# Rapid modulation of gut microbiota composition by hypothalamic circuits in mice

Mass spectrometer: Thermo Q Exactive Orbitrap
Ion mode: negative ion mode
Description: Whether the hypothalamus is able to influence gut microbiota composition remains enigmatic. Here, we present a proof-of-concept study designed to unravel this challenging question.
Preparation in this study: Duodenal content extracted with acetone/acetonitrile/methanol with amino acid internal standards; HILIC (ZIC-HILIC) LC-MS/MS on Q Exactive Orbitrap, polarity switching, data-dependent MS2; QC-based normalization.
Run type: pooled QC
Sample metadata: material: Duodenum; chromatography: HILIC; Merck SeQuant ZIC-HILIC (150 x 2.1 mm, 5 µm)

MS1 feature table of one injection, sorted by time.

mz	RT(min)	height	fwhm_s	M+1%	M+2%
187.8618	13.28	4.0e5	23	-	-
160.8431	13.28	3.7e5	26	-	-
162.8402	13.28	3.3e5	26	-	-
189.8589	13.28	2.3e5	26	-	-
102.9578	13.28	1.9e5	36	-	-
267.1459	13.28	1.9e5	13	-	-
116.9299	13.28	1.0e5	39	-	-
164.8371	13.28	9.6e4	26	-	-
130.9585	13.28	9.1e4	36	-	-
92.0351	13.28	4.8e4	42	-	-
224.9999	13.28	3.4e4	29	-	-
96.9704	13.33	3.7e5	80	-	-
91.0279	13.33	3.5e5	26	-	-
214.8805	13.33	1.5e5	26	-	-
142.9763	13.33	7.1e4	64	-	-
136.0358	13.33	4.8e4	148	-	-
115.0413	13.33	3.7e4	23	-	-
135.0519	13.33	3.0e4	26	-	-
91.9911	13.39	5.1e4	32	-	-
292.0721	13.44	2.2e5	16	-	-
354.0725	13.44	6.2e4	13	-	-
401.2916	13.44	3.1e4	23	-	-
333.0594	13.50	1.3e5	23	-	-
90.9936	13.50	1.2e5	55	-	-
627.1925	13.50	9.8e4	13	-	-
113.0564	13.50	7.0e4	132	-	-
78.9585	13.50	5.4e4	16	-	-
576.1948	13.50	4.7e4	13	-	-
269.0885	13.50	3.4e4	32	-	-
103.0048	13.50	3.1e4	23	-	-
370.0888	13.55	4.1e5	19	-	-
319.0913	13.55	3.6e5	19	-	-
90.9805	13.55	3.3e5	26	-	-
386.0335	13.55	3.1e5	13	-	-
296.9817	13.55	8.3e4	19	-	-
294.0694	13.55	7.5e4	16	-	-
173.0100	13.55	4.4e4	48	-	-
197.0675	13.55	3.9e4	71	-	-
371.2670	13.55	3.3e4	29	-	-
161.0579	13.60	3.2e5	16	-	-
232.9319	13.60	1.5e5	16	-	-
438.0759	13.60	1.3e5	10	-	-
387.0786	13.60	6.0e4	16	-	-
62.9853	13.60	3.4e4	35	-	-
450.2863	13.60	3.0e4	29	-	-
177.0414	13.60	2.9e4	35	-	-
166.0157	13.60	2.4e4	22	-	-
606.0748	13.66	1.9e5	13	18	-
262.1045	13.66	5.0e4	16	-	-
113.0257	13.66	5.0e4	129	-	-
403.3067	13.66	4.9e4	22	-	-
249.9423	13.66	3.6e4	38	-	-
144.0466	13.66	3.3e4	48	-	-
153.0316	13.66	3.1e4	29	-	-
68.9958	13.71	4.0e5	55	-	-
248.9220	13.71	2.3e5	64	-	-
218.9640	13.71	2.0e5	64	-	-
118.9053	13.71	5.2e4	61	-	-
232.9253	13.71	3.3e4	61	-	-
185.0131	13.71	3.1e4	16	-	-
259.1045	13.76	1.5e5	13	-	-
218.0789	13.76	1.4e5	16	-	-
164.9581	13.76	1.4e5	64	-	-
159.9663	13.76	7.4e4	22	-	-
84.9912	13.76	4.5e4	29	-	-
322.0448	13.76	4.5e4	22	-	-
540.0526	13.76	4.3e4	16	-	-
209.9348	13.76	2.9e4	55	-	-
102.9578	13.82	2.0e5	64	-	-
159.9731	13.82	1.2e5	58	-	-
181.9481	13.82	1.1e5	58	-	-
175.0258	13.82	9.4e4	61	-	-
275.9061	13.82	3.9e4	55	-	-
313.0985	13.82	2.8e4	26	-	-
90.9852	13.87	8.1e4	19	-	-
217.9923	13.87	7.9e4	38	-	-
313.9309	13.87	7.3e4	55	-	-
139.0049	13.87	5.1e4	64	-	-
174.0418	13.87	4.3e4	112	-	-
233.9305	13.87	3.7e4	29	-	-
91.0348	13.87	3.6e4	42	-	-
85.0043	13.87	3.2e4	38	-	-
423.2751	13.87	3.1e4	58	-	-
306.9192	13.87	3.0e4	32	-	-
327.0939	13.87	2.5e4	32	-	-
232.0940	13.92	1.6e5	19	-	-
232.9446	13.92	5.5e4	55	-	-
248.0777	13.92	4.4e4	26	-	-
262.9895	13.92	3.9e4	58	-	-
102.0206	13.98	2.7e5	16	-	-
376.1480	13.98	5.0e4	19	-	-
173.0941	13.98	4.2e4	122	-	-
134.0009	14.03	5.2e4	151	-	-
156.0677	14.03	5.0e4	51	-	-
185.0939	14.03	4.6e4	77	-	-
117.0571	14.03	4.4e4	87	-	-
197.8905	14.08	6.5e4	55	-	-
286.9121	14.08	5.1e4	45	-	-
156.0063	14.08	2.8e4	55	-	-
172.9588	14.14	1.4e5	67	-	-
236.9534	14.14	1.1e5	58	-	-
194.9249	14.14	6.1e4	42	-	-
240.9111	14.14	5.7e4	58	-	-
357.2503	14.14	3.9e4	19	-	-
134.0506	14.14	3.2e4	45	-	-
119.9483	14.19	4.5e5	61	-	-
180.9740	14.19	2.6e5	64	-	-
208.9351	14.19	2.1e5	61	-	-
157.9773	14.19	1.9e5	42	-	-
210.9322	14.19	1.1e5	58	-	-
148.9713	14.19	1.0e5	61	-	-
180.9006	14.19	8.5e4	61	-	-
63.9926	14.19	8.3e4	45	-	-
316.9480	14.19	7.5e4	58	-	-
237.9504	14.19	7.3e4	58	-	-
265.9504	14.19	6.9e4	58	-	-
254.0154	14.19	5.1e4	58	-	-
403.3067	14.19	4.0e4	19	-	-
248.8875	14.19	3.7e4	32	-	-
138.8613	14.19	3.6e4	16	-	-
188.9502	14.19	3.4e4	29	-	-
204.9248	14.19	3.3e4	35	-	-
170.8343	14.19	2.5e4	42	-	-
248.9604	14.24	1.9e5	61	-	-
197.9638	14.24	1.8e5	61	-	-
83.0256	14.24	1.6e5	77	-	-
258.9156	14.24	1.2e5	64	-	-
229.0052	14.24	1.0e5	58	-	-
326.9035	14.24	7.1e4	55	-	-
170.8719	14.24	6.5e4	58	-	-
96.0100	14.24	6.4e4	154	-	-
146.9732	14.24	5.7e4	58	-	-
248.0778	14.24	5.0e4	68	-	-
221.9033	14.24	4.6e4	64	-	-
192.0345	14.24	3.9e4	109	-	-
292.9866	14.24	3.8e4	26	-	-
226.0652	14.24	3.8e4	64	-	-
394.8915	14.24	2.8e4	29	-	-
180.0675	14.24	2.8e4	51	-	-
216.8774	14.30	1.7e5	58	-	-
121.9453	14.30	1.5e5	64	-	-
189.9324	14.30	8.8e4	67	-	-
147.9642	14.30	7.0e4	61	-	-
142.9829	14.30	6.3e4	64	-	-
154.9294	14.30	4.8e4	32	-	-
186.8983	14.30	3.7e4	55	-	-
264.9343	14.30	3.5e4	58	-	-
304.2364	14.30	3.5e4	29	-	-
243.8992	14.30	3.0e4	26	-	-
187.9352	14.30	2.8e4	29	-	-
257.9188	14.30	2.3e4	16	-	-
104.9550	14.35	8.1e4	61	-	-
211.9141	14.35	6.3e4	61	-	-
172.8688	14.35	4.5e4	58	-	-
129.0330	14.35	3.8e4	48	-	-
143.8662	14.35	3.5e4	54	-	-
159.8797	14.41	1.5e5	58	-	-
182.9976	14.41	1.1e5	103	-	-
185.8665	14.41	1.1e5	38	-	-
241.8992	14.41	8.9e4	45	-	-
92.9287	14.41	4.6e4	29	-	-
124.9852	14.41	4.3e4	54	-	-
166.8341	14.41	4.0e4	58	-	-
224.9090	14.41	2.9e4	58	-	-
164.8371	14.46	3.3e5	64	-	-
128.9609	14.46	2.6e5	907	-	-
157.0129	14.46	2.3e5	64	-	-
174.0029	14.46	2.0e5	64	-	-
191.8560	14.46	1.7e5	58	-	-
207.9191	14.46	8.6e4	58	-	-
238.9320	14.46	5.7e4	58	-	-
114.9911	14.46	5.6e4	51	-	-
170.9454	14.46	5.5e4	58	-	-
224.9999	14.46	4.4e4	58	-	-
286.9508	14.46	4.3e4	58	-	-
182.8976	14.46	3.7e4	26	-	-
84.9912	14.46	3.1e4	29	-	-
161.8769	14.51	8.3e4	38	-	-
231.9440	14.51	6.4e4	35	-	-
141.8691	14.51	6.3e4	58	-	-
188.9338	14.51	4.3e4	167	-	-
62.9854	14.51	4.0e4	39	-	-
118.0061	14.51	3.8e4	32	-	-
145.9509	14.51	3.7e4	32	-	-
213.9114	14.51	3.4e4	29	-	-
152.9971	14.51	3.0e4	29	-	-
158.8478	14.57	7.6e4	54	-	-
229.0060	14.57	7.5e4	42	-	-
144.9927	14.57	2.6e4	26	-	-
228.9992	14.62	1.7e5	55	-	-
91.0277	14.67	4.2e5	32	-	-
155.0474	14.67	5.6e4	39	-	-
115.0050	14.73	1.4e5	51	-	-
428.1209	14.73	5.5e4	16	-	-
122.9866	14.73	4.9e4	16	-	-
306.0415	14.73	4.5e4	19	-	-
310.9318	14.73	4.2e4	55	-	-
220.9623	14.73	3.5e4	64	-	-
381.0297	14.73	2.7e4	19	-	-
78.9585	14.73	2.6e4	23	-	-
